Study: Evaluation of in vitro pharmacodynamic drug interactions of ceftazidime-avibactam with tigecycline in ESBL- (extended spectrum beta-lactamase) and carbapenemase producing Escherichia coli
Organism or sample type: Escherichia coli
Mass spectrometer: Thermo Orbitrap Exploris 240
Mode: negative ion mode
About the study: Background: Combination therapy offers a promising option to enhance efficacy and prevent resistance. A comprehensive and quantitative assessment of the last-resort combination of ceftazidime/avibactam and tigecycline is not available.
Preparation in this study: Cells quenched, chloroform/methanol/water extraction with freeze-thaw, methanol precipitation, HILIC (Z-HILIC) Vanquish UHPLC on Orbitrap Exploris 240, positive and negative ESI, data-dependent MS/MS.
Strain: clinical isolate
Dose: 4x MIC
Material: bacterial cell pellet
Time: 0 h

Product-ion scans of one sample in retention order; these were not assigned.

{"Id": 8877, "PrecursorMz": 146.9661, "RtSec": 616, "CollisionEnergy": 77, "mz": [45.9936, 61.9885], "intensity": [4, 100]}

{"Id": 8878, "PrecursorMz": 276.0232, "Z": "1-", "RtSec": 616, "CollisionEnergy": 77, "mz": [111.9491, 151.8523, 168.9933, 171.0093, 196.9993, 219.7653, 249.1996, 253.7671], "intensity": [26, 25, 76, 100, 36, 25, 24, 23]}

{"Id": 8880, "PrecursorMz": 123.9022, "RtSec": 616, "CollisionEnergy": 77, "mz": [42.3294, 43.6735, 44.2497, 48.5718, 75.7980, 123.9024], "intensity": [8, 9, 8, 8, 11, 100]}

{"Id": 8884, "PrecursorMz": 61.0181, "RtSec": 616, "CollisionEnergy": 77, "mz": [61.0182], "intensity": [100]}

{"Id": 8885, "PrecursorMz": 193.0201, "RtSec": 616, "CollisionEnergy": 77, "mz": [50.4837, 55.5168, 57.5777, 61.9885, 74.1452, 77.0286, 108.0429], "intensity": [3, 3, 3, 100, 3, 3, 9]}

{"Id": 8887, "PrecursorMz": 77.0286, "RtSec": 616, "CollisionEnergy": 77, "mz": [46.7108, 64.9233, 77.0287], "intensity": [9, 11, 100]}

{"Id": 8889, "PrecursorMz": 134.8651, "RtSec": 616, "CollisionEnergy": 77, "mz": [66.0563, 68.9490, 93.9743, 134.8657], "intensity": [4, 4, 5, 100]}

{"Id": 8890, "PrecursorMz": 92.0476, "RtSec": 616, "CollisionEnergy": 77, "mz": [65.0147, 89.1637, 92.0477], "intensity": [30, 13, 100]}

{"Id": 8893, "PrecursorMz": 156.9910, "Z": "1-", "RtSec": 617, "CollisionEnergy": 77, "mz": [46.8275, 52.5203, 59.0140, 93.2197, 94.1714, 122.5386], "intensity": [4, 3, 100, 5, 4, 4]}

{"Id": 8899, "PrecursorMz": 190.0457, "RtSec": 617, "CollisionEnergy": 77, "mz": [43.8474, 49.2278, 67.0360, 77.0288, 108.0426], "intensity": [10, 11, 10, 45, 100]}

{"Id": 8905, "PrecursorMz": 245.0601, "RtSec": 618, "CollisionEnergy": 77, "mz": [61.9885, 90.1242, 142.0589, 160.0825], "intensity": [31, 8, 7, 100]}

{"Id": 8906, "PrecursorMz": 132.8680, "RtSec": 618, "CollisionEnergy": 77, "mz": [60.8488, 71.7817, 88.5135, 91.1683, 93.4254, 124.7480, 132.8680], "intensity": [5, 4, 4, 4, 4, 4, 100]}

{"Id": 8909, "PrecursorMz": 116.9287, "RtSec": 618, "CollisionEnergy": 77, "mz": [40.9423, 45.0364, 73.0298, 95.0608, 99.9258, 116.9287], "intensity": [7, 5, 10, 7, 34, 100]}

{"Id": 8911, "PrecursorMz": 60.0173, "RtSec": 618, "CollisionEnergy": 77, "mz": [60.0173], "intensity": [100]}

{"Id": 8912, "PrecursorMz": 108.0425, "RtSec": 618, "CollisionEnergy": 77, "mz": [77.0286, 108.0426], "intensity": [100, 44]}

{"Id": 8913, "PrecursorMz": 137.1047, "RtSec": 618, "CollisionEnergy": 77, "mz": [93.0461, 94.9806, 137.1048], "intensity": [10, 13, 100]}

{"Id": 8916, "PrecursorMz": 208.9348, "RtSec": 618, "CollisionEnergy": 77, "mz": [59.0532, 74.9125, 123.1069, 126.8664, 144.9853], "intensity": [85, 90, 100, 82, 85]}

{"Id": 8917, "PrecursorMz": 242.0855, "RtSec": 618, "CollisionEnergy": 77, "mz": [52.6439, 64.7190, 69.7608, 72.9452, 95.1570, 107.7338, 118.2791, 151.1828, 160.0828], "intensity": [24, 23, 25, 25, 25, 27, 27, 24, 100]}

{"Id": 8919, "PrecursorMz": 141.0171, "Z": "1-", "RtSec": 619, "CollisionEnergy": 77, "mz": [59.0139], "intensity": [100]}

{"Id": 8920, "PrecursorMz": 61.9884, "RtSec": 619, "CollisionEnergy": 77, "mz": [45.9935, 61.9885], "intensity": [8, 100]}

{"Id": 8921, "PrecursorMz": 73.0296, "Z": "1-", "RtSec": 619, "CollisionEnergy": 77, "mz": [57.2759, 73.0296], "intensity": [6, 100]}

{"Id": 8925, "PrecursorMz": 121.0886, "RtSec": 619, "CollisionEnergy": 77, "mz": [50.9304, 76.0866, 94.9695, 121.0886], "intensity": [11, 14, 15, 100]}

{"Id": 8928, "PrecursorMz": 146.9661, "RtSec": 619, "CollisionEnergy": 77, "mz": [45.9935, 61.9885], "intensity": [4, 100]}

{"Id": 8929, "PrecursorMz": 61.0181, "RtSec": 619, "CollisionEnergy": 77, "mz": [61.0182], "intensity": [100]}

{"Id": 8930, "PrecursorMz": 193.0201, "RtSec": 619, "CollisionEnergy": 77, "mz": [55.8349, 61.9885, 64.1450, 74.7587, 83.6882, 92.6939, 94.9644, 107.2024, 108.0426, 122.6593, 152.3229], "intensity": [6, 100, 6, 6, 5, 6, 7, 6, 12, 6, 6]}

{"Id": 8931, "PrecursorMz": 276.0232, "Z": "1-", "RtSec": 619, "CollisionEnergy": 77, "mz": [101.8667, 168.9941, 171.0091, 185.0244, 197.0004, 229.0155], "intensity": [32, 100, 95, 42, 44, 64]}

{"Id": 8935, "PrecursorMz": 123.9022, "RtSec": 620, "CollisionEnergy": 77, "mz": [44.1810, 93.0969, 94.0303, 123.9022], "intensity": [8, 10, 9, 100]}

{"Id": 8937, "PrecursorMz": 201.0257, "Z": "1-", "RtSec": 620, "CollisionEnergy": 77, "mz": [59.0139, 157.0361, 164.0780, 201.0250], "intensity": [100, 6, 2, 9]}

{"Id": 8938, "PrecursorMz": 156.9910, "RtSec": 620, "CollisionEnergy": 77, "mz": [59.0140, 89.0645, 154.0226], "intensity": [100, 4, 5]}

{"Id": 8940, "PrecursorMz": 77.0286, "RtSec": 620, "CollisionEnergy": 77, "mz": [44.3664, 45.1792, 55.7290, 60.0045, 60.3854, 63.9847, 77.0286], "intensity": [12, 12, 12, 11, 14, 12, 100]}

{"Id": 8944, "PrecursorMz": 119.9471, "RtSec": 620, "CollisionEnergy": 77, "mz": [61.9885], "intensity": [100]}

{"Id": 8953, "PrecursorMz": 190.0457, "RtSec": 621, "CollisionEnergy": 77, "mz": [47.9932, 55.2892, 60.4564, 77.0290, 108.0428, 182.4425], "intensity": [17, 16, 19, 39, 100, 17]}

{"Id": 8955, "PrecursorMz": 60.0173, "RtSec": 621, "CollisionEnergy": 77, "mz": [59.0141, 60.0173], "intensity": [1, 100]}

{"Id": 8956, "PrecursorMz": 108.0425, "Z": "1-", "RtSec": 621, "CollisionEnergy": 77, "mz": [41.2094, 56.6312, 71.7026, 77.0286, 97.6335, 108.0427], "intensity": [3, 4, 4, 100, 3, 42]}

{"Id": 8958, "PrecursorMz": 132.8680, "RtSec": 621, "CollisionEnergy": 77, "mz": [47.7446, 73.4778, 85.3931, 132.8680], "intensity": [4, 5, 4, 100]}

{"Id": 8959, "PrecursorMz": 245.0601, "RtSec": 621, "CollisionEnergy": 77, "mz": [54.4030, 61.9884, 65.8736, 90.7267, 106.3855, 122.3062, 135.5196, 160.0823], "intensity": [12, 65, 12, 11, 12, 13, 14, 100]}

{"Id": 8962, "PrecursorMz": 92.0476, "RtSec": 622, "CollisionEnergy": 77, "mz": [41.1424, 46.4133, 47.0808, 65.0148, 92.0476], "intensity": [10, 11, 10, 18, 100]}

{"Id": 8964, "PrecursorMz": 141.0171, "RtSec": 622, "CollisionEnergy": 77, "mz": [59.0139], "intensity": [100]}

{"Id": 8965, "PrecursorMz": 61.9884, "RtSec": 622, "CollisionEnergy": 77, "mz": [45.9935, 61.9885], "intensity": [7, 100]}

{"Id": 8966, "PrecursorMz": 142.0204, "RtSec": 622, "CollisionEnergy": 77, "mz": [40.7521, 42.6254, 59.0139, 60.0173, 70.6710, 73.7341, 84.7153, 85.0375, 89.3729], "intensity": [7, 7, 100, 95, 9, 9, 9, 8, 8]}

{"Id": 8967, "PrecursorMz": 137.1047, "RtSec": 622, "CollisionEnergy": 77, "mz": [76.0954, 76.9701, 134.8655, 137.1046], "intensity": [9, 12, 9, 100]}

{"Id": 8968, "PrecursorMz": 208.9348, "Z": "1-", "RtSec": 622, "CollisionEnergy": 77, "mz": [81.2401, 103.0271, 124.4647, 138.8602], "intensity": [84, 86, 100, 83]}

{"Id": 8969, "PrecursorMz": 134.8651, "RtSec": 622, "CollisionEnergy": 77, "mz": [42.8799, 55.4094, 55.9038, 71.3918, 87.8549, 134.8657], "intensity": [5, 4, 4, 4, 4, 100]}

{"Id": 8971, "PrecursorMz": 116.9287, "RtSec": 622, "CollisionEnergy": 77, "mz": [43.0061, 44.0102, 70.9855, 72.0795, 92.8676, 99.9259, 116.9287], "intensity": [6, 7, 7, 7, 7, 35, 100]}

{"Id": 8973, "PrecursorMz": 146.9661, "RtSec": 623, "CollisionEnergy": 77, "mz": [45.9935, 61.9885], "intensity": [4, 100]}

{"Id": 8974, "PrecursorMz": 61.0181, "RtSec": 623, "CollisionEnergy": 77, "mz": [61.0182], "intensity": [100]}

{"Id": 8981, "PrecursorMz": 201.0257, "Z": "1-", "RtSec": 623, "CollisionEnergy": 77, "mz": [59.0139, 64.3298, 157.0361, 201.0265], "intensity": [100, 2, 6, 6]}

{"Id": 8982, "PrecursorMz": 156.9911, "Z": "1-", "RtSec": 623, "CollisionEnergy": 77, "mz": [56.7421, 57.4607, 59.0140, 67.5486, 129.9816], "intensity": [5, 5, 100, 5, 5]}

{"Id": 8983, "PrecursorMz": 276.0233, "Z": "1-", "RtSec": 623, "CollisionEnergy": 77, "mz": [125.9166, 168.9940, 171.0092, 185.0244, 197.0004, 229.0150], "intensity": [24, 89, 100, 42, 33, 51]}

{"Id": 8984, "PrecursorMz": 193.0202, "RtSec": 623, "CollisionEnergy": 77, "mz": [45.9019, 61.9885, 82.0816, 91.4268], "intensity": [14, 100, 13, 13]}

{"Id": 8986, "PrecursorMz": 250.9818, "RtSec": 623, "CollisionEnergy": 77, "mz": [54.5865, 145.4684, 205.4598], "intensity": [100, 93, 85]}

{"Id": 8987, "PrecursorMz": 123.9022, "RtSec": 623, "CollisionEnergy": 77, "mz": [47.3210, 73.3915, 73.7260, 123.9023], "intensity": [8, 7, 8, 100]}

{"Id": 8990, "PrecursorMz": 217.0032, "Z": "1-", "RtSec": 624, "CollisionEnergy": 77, "mz": [48.8843, 59.0139, 59.2434, 92.6893, 107.6744, 174.9926, 217.0050], "intensity": [4, 100, 3, 3, 3, 37, 5]}

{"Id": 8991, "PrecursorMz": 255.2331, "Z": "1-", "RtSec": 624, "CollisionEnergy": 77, "mz": [127.4729, 255.2334], "intensity": [6, 100]}

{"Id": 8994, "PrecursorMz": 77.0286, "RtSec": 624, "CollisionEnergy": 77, "mz": [41.7267, 42.0077, 42.1320, 54.1503, 60.9169, 77.0286], "intensity": [13, 16, 14, 16, 17, 100]}

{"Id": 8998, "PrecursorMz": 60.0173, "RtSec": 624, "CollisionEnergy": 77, "mz": [59.0139, 60.0173], "intensity": [1, 100]}

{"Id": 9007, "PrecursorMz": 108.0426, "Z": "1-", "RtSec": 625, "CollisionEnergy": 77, "mz": [47.4246, 48.8973, 66.3095, 77.0286, 77.1556, 108.0430], "intensity": [6, 6, 6, 100, 6, 45]}

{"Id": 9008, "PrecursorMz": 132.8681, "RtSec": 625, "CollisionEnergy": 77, "mz": [41.7463, 46.6299, 50.8094, 105.0319, 108.1511, 119.8123, 132.8683], "intensity": [5, 5, 4, 6, 5, 5, 100]}

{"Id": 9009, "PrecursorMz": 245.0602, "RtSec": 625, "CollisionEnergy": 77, "mz": [51.1572, 54.7282, 57.2438, 61.9883, 83.3768, 85.5938, 94.5506, 95.7437, 160.0826, 170.9404, 218.3978], "intensity": [13, 14, 12, 60, 15, 13, 15, 15, 100, 12, 13]}

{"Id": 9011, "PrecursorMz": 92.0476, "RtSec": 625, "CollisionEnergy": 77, "mz": [62.0378, 63.8976, 65.0148, 92.0476], "intensity": [16, 15, 37, 100]}

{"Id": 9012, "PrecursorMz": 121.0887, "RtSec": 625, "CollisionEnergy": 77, "mz": [41.5866, 69.5886, 81.3438, 121.0886], "intensity": [13, 12, 11, 100]}

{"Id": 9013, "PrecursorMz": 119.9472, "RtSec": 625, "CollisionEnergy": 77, "mz": [61.9885, 62.0506, 73.8678, 84.8499], "intensity": [100, 10, 10, 10]}

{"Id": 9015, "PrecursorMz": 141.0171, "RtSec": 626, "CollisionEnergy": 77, "mz": [59.0139], "intensity": [100]}

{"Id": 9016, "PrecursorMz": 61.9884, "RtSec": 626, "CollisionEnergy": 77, "mz": [45.9935, 61.9885], "intensity": [9, 100]}

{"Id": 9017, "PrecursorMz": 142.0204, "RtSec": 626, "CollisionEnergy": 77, "mz": [55.3469, 59.0140, 59.1806, 60.0172, 65.5086, 76.2751, 88.1416, 89.7236, 91.4575, 92.5389, 127.8489], "intensity": [7, 100, 8, 94, 8, 7, 7, 8, 7, 7, 8]}

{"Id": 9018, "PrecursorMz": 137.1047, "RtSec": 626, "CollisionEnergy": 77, "mz": [76.9702, 94.9807, 119.1160, 137.1047], "intensity": [16, 11, 10, 100]}

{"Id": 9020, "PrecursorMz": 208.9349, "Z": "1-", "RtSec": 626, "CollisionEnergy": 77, "mz": [86.2872, 146.1382, 159.5062], "intensity": [100, 91, 79]}

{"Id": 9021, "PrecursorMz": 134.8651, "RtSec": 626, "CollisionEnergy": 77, "mz": [42.6606, 76.4272, 79.0913, 134.8656], "intensity": [4, 4, 4, 100]}

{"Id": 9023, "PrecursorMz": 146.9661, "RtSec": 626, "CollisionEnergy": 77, "mz": [45.9935, 61.9885], "intensity": [3, 100]}

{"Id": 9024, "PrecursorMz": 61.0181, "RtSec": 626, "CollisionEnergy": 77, "mz": [61.0182], "intensity": [100]}

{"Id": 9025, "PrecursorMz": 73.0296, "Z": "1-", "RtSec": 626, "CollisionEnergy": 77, "mz": [58.4770, 73.0296], "intensity": [4, 100]}

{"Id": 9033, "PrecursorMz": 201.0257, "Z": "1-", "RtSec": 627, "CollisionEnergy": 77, "mz": [59.0140, 157.0363, 184.1888, 201.0255], "intensity": [100, 7, 2, 6]}

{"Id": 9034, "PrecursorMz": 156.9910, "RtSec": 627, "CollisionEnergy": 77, "mz": [40.0193, 59.0139, 63.0648], "intensity": [5, 100, 5]}

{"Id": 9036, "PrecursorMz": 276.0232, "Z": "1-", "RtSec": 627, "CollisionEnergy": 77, "mz": [96.0909, 168.9937, 171.0091, 185.0252, 197.0003, 229.0126], "intensity": [24, 100, 81, 31, 46, 31]}
